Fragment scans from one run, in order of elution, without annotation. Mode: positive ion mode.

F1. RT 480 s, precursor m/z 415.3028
415.302 (100), 297.280 (97), 298.282 (16)

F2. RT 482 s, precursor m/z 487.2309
487.230 (100), 419.177 (59), 437.185 (33), 401.165 (25), 365.144 (22), 383.157 (20), 420.179 (11), 407.270 (10), 142.940 (10), 367.284 (10), 438.189 (9), 421.176 (7), 402.169 (7), 442.193 (7), 366.151 (6), 368.311 (5), 319.214 (4), 485.297 (4), 439.182 (4), 384.157 (4), 408.272 (4)

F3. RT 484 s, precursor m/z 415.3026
283.263 (100), 415.302 (78), 284.265 (24), 297.279 (14), 298.284 (4)

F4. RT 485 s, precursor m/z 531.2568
531.257 (100), 529.317 (40), 411.304 (8), 451.300 (7), 419.174 (6)

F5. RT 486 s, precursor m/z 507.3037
429.319 (100), 430.321 (19), 507.303 (13), 460.163 (6), 227.201 (4), 419.164 (3)

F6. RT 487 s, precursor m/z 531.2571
531.257 (100), 411.307 (9), 142.937 (6), 529.316 (6), 451.298 (5)

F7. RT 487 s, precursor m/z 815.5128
815.510 (100), 487.235 (5)

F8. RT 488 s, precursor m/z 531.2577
531.257 (100), 411.309 (19), 142.940 (5), 412.307 (4), 529.365 (3)

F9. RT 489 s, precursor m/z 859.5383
859.536 (100), 531.255 (6)

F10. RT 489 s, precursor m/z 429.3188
310.311 (100), 311.314 (29), 429.321 (20), 309.275 (5)

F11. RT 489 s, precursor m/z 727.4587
727.458 (100)

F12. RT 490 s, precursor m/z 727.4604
727.458 (100), 556.352 (2)

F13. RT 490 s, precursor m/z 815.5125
815.510 (100)

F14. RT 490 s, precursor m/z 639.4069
639.407 (100)

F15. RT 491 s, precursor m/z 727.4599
727.459 (100), 641.346 (1)

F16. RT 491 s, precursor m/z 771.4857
771.484 (100), 419.167 (1)

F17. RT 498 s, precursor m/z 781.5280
781.528 (100)

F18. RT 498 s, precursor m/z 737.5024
737.500 (100)

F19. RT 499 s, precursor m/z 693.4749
693.474 (100)

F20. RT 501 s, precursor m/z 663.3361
663.333 (100), 543.384 (6), 177.111 (2)

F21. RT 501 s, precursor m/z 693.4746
693.475 (100), 371.159 (5)

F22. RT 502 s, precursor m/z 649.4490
649.449 (100)

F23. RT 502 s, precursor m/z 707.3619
707.360 (100), 587.411 (3), 607.424 (3), 606.419 (2), 385.179 (2)

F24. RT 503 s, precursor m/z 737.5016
737.501 (100), 177.120 (1)

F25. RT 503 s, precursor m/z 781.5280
781.527 (100), 430.382 (2)

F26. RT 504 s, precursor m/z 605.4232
605.422 (100)

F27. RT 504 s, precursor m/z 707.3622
707.361 (100), 587.414 (3)

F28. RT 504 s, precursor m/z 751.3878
751.386 (100), 177.112 (4), 651.476 (3)

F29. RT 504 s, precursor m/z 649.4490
649.449 (100)

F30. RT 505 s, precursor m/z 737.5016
737.499 (100), 737.983 (1)

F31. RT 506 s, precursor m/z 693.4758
693.475 (100), 371.162 (1)

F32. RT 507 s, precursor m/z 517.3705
517.369 (100), 468.314 (2)

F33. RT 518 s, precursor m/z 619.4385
619.438 (100)

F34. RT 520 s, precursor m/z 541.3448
541.344 (100), 133.087 (5), 283.263 (4)

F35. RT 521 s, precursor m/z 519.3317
519.333 (100), 474.174 (8), 433.195 (6), 397.125 (6), 517.366 (6), 333.186 (5), 133.083 (5), 516.308 (5), 516.821 (5), 246.093 (5), 339.065 (5)

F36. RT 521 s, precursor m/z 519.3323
519.332 (100), 133.087 (8), 144.076 (7), 451.163 (6), 177.114 (6), 516.824 (5), 474.182 (5)

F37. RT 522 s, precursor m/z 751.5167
751.515 (100), 385.175 (4)

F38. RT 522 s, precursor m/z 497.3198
497.317 (100), 377.215 (7), 133.084 (7), 494.311 (6)

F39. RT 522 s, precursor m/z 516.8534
133.086 (100), 177.113 (94)

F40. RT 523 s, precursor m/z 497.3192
497.318 (100), 144.075 (9), 177.114 (5), 133.086 (5), 494.307 (5), 495.310 (5)

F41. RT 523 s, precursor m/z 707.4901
707.490 (100)

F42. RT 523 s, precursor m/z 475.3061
475.308 (100), 133.087 (7), 282.279 (7), 472.296 (6), 283.283 (6), 399.305 (6), 473.290 (5), 415.178 (5)

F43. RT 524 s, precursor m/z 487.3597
487.359 (100)

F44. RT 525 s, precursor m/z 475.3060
475.306 (100), 144.075 (9), 415.171 (7), 472.297 (7), 473.334 (6)

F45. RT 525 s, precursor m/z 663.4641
663.464 (100)

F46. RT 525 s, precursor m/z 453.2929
453.290 (100), 450.278 (11), 450.784 (10)

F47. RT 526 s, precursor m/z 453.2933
453.291 (100), 450.781 (7)

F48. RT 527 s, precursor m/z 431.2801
431.280 (100), 311.292 (24), 133.086 (13)

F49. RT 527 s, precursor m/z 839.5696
839.568 (100), 425.212 (1)

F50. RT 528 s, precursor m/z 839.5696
839.569 (100)

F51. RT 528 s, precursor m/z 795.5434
795.542 (100), 425.212 (3), 426.211 (1), 133.087 (1)

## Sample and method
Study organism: Homo sapiens
MS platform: maXis
Health: no asthma
Material: child mattress dust
Study: Mattress Dust
